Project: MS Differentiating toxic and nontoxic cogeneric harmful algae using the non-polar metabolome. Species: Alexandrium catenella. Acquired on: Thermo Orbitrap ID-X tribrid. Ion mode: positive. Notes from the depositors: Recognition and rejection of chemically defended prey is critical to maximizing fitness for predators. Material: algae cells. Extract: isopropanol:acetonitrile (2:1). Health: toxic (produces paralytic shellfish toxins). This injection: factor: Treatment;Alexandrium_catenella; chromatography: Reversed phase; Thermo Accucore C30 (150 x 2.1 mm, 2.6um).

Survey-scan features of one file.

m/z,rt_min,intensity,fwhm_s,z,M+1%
442.473,3.40,2.7e6,6,-,-
562.504,3.40,1.4e6,4,1,30
880.928,3.40,1.3e6,4,1,53
604.551,3.40,5.9e5,4,1,44
746.534,3.40,5.3e5,5,1,57
894.944,3.40,3.8e5,4,-,-
470.504,3.41,1.5e6,4,1,33
787.693,3.41,9.7e5,6,-,-
754.583,3.41,4.8e5,4,1,60
854.584,3.41,3.8e6,4,1,46
419.397,3.41,3.6e6,4,1,28
815.805,3.41,2.9e6,4,1,60
1212.213,3.41,1.6e6,3,1,80
859.539,3.41,9.2e5,4,1,54
977.839,3.41,5.4e5,3,1,65
481.467,3.41,4.9e5,4,1,28
455.468,3.41,4.4e5,5,1,41
512.551,3.41,3.8e5,4,1,38
441.453,3.42,1.9e6,6,1,36
443.476,3.42,8.6e5,5,1,14
485.516,3.42,4.7e5,4,1,37
835.641,3.42,4.1e5,4,1,52
770.614,3.43,3.1e6,4,1,51
748.572,3.43,1.4e6,6,1,53
788.696,3.43,5.0e5,7,1,29
576.483,3.43,3.5e5,4,1,58
809.674,3.43,3.5e5,5,1,68
1256.736,3.45,7.7e5,4,1,54
857.625,3.45,4.0e5,3,1,60
800.567,3.45,3.9e5,5,2,121
871.533,3.46,1.0e6,3,1,67
780.620,3.46,9.5e5,3,1,41
670.504,3.46,8.6e5,4,1,46
478.389,3.46,4.9e5,3,1,34
764.604,3.47,1.9e6,4,1,41
956.638,3.47,1.6e6,4,1,65
436.342,3.47,9.4e5,10,1,27
642.473,3.47,7.6e5,5,-,-
811.461,3.47,6.6e5,4,1,42
492.405,3.47,4.6e5,5,-,-
655.433,3.47,4.0e5,4,1,39
650.535,3.47,3.7e5,4,-,-
866.578,3.48,3.5e6,4,1,55
824.604,3.48,1.9e6,3,1,57
780.599,3.48,1.7e6,3,1,38
760.573,3.48,6.3e5,4,1,46
718.561,3.48,5.9e5,2,1,61
832.557,3.48,4.1e5,6,1,48
686.557,3.48,3.8e5,3,1,40
724.573,3.49,3.1e6,3,1,40
626.478,3.49,2.0e6,3,1,42
938.672,3.49,1.5e6,6,1,69
894.609,3.49,9.7e5,3,1,53
654.509,3.49,5.2e5,4,1,37
943.662,3.49,4.6e5,3,1,48
626.536,3.49,4.5e5,6,1,45
678.509,3.50,3.9e6,3,1,41
1585.068,3.50,2.4e6,3,1,97
789.479,3.50,2.2e6,6,1,42
391.284,3.50,1.5e6,28,-,-
690.531,3.50,1.0e6,5,1,54
775.582,3.50,7.7e5,5,1,15
1651.046,3.50,6.2e5,3,1,71
912.656,3.50,5.0e5,4,1,70
1668.072,3.50,4.9e5,4,1,117
633.452,3.50,4.5e5,3,1,48
624.462,3.50,4.3e5,3,1,48
879.595,3.50,4.2e5,4,-,-
523.472,3.50,3.9e5,4,-,-
837.584,3.50,3.9e5,4,1,81
787.523,3.51,1.8e6,4,1,26
812.556,3.51,1.6e6,4,1,50
1551.015,3.51,1.3e6,4,1,101
1685.099,3.51,1.2e6,3,1,113
1568.041,3.51,9.9e5,3,1,72
1585.569,3.51,9.3e5,3,2,254
912.587,3.51,3.9e5,5,1,56
866.672,3.51,3.6e5,6,-,-
794.578,3.52,1.1e6,4,1,55
1635.083,3.52,3.7e5,3,2,255
698.557,3.53,1.5e6,4,1,40
710.557,3.53,1.2e6,3,1,43
716.546,3.53,7.9e5,5,1,54
371.316,3.53,7.0e5,14,-,-
1210.813,3.53,6.2e5,3,1,94
854.602,3.53,5.5e5,5,1,52
889.511,3.53,5.4e5,6,1,83
792.562,3.53,4.5e5,6,1,43
894.667,3.53,4.2e5,3,1,73
744.578,3.54,5.3e5,3,1,56
771.502,3.54,4.1e5,5,-,-
930.615,3.55,1.0e6,3,1,52
874.620,3.55,8.9e5,3,-,-
794.561,3.55,6.3e5,5,-,-
1256.896,3.55,3.7e5,3,1,72
768.545,3.56,7.0e5,3,1,24
807.574,3.57,3.9e6,5,1,43
810.541,3.57,3.9e6,5,1,42
736.594,3.57,9.4e5,3,1,54
842.578,3.57,8.2e5,3,-,-
173.449,3.57,7.0e5,3,-,-
770.593,3.57,6.3e5,3,1,49
910.571,3.57,3.8e5,4,1,41
639.494,3.58,2.5e6,4,1,39
1099.639,3.58,1.8e6,4,1,71
793.558,3.58,1.5e6,5,-,-
821.269,3.58,5.3e5,4,-,-
656.521,3.59,1.4e6,4,1,45
812.604,3.59,7.7e5,5,1,48
173.448,3.59,7.0e5,7,-,-
762.528,3.59,5.3e5,4,1,61
490.447,3.60,3.0e6,4,1,30
956.631,3.60,1.0e6,6,1,52
518.478,3.60,6.7e5,5,-,-
808.049,3.60,5.3e5,5,-,-
928.591,3.60,4.0e5,3,-,-
843.581,3.60,3.8e5,4,-,-
867.594,3.61,1.2e6,4,1,53
883.533,3.61,9.0e5,4,1,54
623.503,3.61,6.1e5,4,1,54
560.525,3.61,6.0e5,3,-,-
836.555,3.61,4.1e5,3,-,-
626.478,3.62,3.0e6,3,1,36
905.515,3.62,9.8e5,5,1,47
986.683,3.62,3.5e5,3,-,-
700.551,3.62,3.5e5,4,-,-
770.578,3.63,5.6e5,3,1,45
1635.093,3.63,3.8e5,3,1,115
796.570,3.63,3.6e5,3,-,-
531.408,3.64,2.3e6,4,1,32
747.502,3.64,2.0e6,4,1,50
650.557,3.64,3.9e5,3,1,37
907.558,3.64,3.8e5,4,1,91
1256.897,3.64,1.8e6,4,1,86
576.466,3.64,1.7e6,4,1,34
618.513,3.64,1.1e6,4,1,45
748.549,3.64,8.8e5,4,1,48
1495.085,3.64,8.6e5,3,1,93
632.528,3.64,8.3e5,3,1,28
553.390,3.64,7.0e5,5,1,43
1036.618,3.64,6.2e5,4,1,70
1168.775,3.64,3.7e5,4,1,85
698.499,3.65,1.3e6,4,1,39
657.449,3.66,2.1e6,3,1,45
726.531,3.66,1.1e6,4,1,58
966.682,3.66,7.3e5,4,1,76
429.373,3.66,5.9e5,5,1,26
782.593,3.66,4.6e5,4,1,52
592.461,3.66,4.0e5,3,1,28
662.476,3.66,3.7e5,4,-,-
680.525,3.67,1.7e6,4,1,41
768.578,3.67,1.0e6,4,1,52
897.549,3.67,3.5e5,3,1,46
1232.736,3.68,9.0e5,6,1,78
800.604,3.68,6.0e5,4,-,-
740.604,3.68,5.4e5,4,1,55
892.594,3.68,5.3e5,4,1,52
413.266,3.68,4.4e5,9,-,-
1066.813,3.69,9.4e5,4,1,74
492.405,3.69,5.3e5,9,1,38
957.634,3.69,4.6e5,4,1,37
411.431,3.69,4.3e5,4,1,36
726.588,3.69,4.0e5,3,1,55
692.567,3.70,7.0e5,4,1,41
659.467,3.70,4.1e5,4,1,64
478.389,3.71,1.1e6,8,1,29
1339.908,3.71,8.8e5,4,1,83
697.423,3.71,7.0e5,5,1,50
640.588,3.71,4.1e5,4,1,49
436.342,3.72,1.3e6,10,1,33
703.505,3.72,1.2e6,6,1,40
821.589,3.72,1.0e6,5,-,-
416.373,3.72,6.0e5,12,1,29
431.384,3.72,3.6e5,10,-,-
1144.699,3.73,2.0e6,4,1,60
810.540,3.73,7.2e5,4,1,53
1149.654,3.73,5.4e5,5,1,50
882.646,3.73,3.6e5,4,1,55
766.547,3.75,8.7e5,6,1,48
816.635,3.75,3.7e6,4,1,66
717.526,3.75,1.0e6,4,1,47
771.502,3.75,6.2e5,4,1,39
924.693,3.76,4.4e5,6,1,63
792.563,3.77,2.0e6,7,1,51
797.518,3.77,1.6e6,4,1,45
675.492,3.77,1.0e6,4,-,-
698.568,3.77,4.2e5,4,1,44
820.593,3.77,4.0e5,3,-,-
937.586,3.78,3.5e6,3,1,53
670.537,3.78,3.4e6,5,1,41
633.449,3.78,6.7e5,2,-,-
956.638,3.78,5.3e5,3,-,-
636.520,3.78,4.0e5,3,1,51
960.662,3.78,3.8e5,3,1,67
445.368,3.78,3.7e5,3,1,28
628.494,3.79,2.5e6,4,1,44
842.650,3.79,4.0e5,2,1,56
881.610,3.80,8.1e5,4,1,69
576.462,3.81,2.2e6,6,1,41
564.619,3.81,4.6e5,6,-,-
